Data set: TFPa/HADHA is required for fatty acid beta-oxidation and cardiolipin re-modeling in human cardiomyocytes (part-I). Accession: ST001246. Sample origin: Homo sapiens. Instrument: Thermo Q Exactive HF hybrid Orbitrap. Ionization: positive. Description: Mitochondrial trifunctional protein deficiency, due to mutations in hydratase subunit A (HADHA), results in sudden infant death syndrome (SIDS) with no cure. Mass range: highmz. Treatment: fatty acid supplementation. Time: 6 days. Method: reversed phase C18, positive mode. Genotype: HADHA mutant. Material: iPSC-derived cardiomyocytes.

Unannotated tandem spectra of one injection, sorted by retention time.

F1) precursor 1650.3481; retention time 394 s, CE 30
836.668	100
653.604	66
835.666	56
837.669	49
777.594	46
652.597	45
86.097	37
776.593	32
654.602	29
778.596	22
146.982	22
304.198	7
198.089	5
71.073	4

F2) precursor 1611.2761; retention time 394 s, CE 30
184.073	100
86.096	10
185.076	5
125.000	5
813.676	5
304.195	3

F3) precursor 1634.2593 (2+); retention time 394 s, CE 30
836.668	100
835.666	94
652.601	54
776.591	48
777.599	47
653.601	44
304.207	26
184.073	25
86.096	17
146.981	9
2152.505	6
605.484	5
98.056	5
854.251	5

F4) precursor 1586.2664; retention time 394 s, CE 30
184.073	100
86.096	12
304.198	6
185.077	4

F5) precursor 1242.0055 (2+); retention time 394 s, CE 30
835.666	100
652.600	98
776.592	67
836.668	45
653.605	31
86.097	26
146.982	24
777.592	23
304.195	8
1649.330	4

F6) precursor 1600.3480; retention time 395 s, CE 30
184.073	100
86.096	10
125.000	6
185.077	6

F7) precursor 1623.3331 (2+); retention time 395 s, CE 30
652.600	100
835.666	86
809.650	84
626.584	83
86.096	75
836.669	72
810.653	69
653.604	66
750.580	61
1623.340	61
776.592	57
627.587	53
751.579	52
777.596	52

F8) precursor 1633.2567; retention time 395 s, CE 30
835.664	100
652.600	73
776.590	51
184.073	44
86.096	27
304.201	20
146.981	8
713.416	7
809.649	5
626.584	5
1546.941	5
858.386	4
462.499	4
875.591	4

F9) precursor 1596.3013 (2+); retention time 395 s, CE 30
809.651	100
750.576	68
626.585	55
184.073	34
657.582	28
1596.315	23
86.097	20
304.218	13
146.982	13
711.161	4
2408.059	4
776.576	4
286.791	3
1290.660	3

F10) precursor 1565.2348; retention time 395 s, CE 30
835.666	100
652.601	77
776.591	63
304.204	35
146.982	27
809.643	24
86.097	14
626.584	12
184.073	10
712.674	9
75.633	7
369.489	6
125.232	6
109.396	6

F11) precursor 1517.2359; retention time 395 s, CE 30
184.073	100
304.222	16
710.871	8
124.999	5
599.061	5
108.147	5
854.438	5
86.096	5
160.886	4
179.506	4

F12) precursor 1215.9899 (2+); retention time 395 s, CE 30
809.650	100
626.585	73
750.579	62
835.666	57
652.601	41
86.096	35
776.592	34
810.649	34
146.982	31
751.580	29
627.588	26
836.667	18
304.217	16
653.600	15
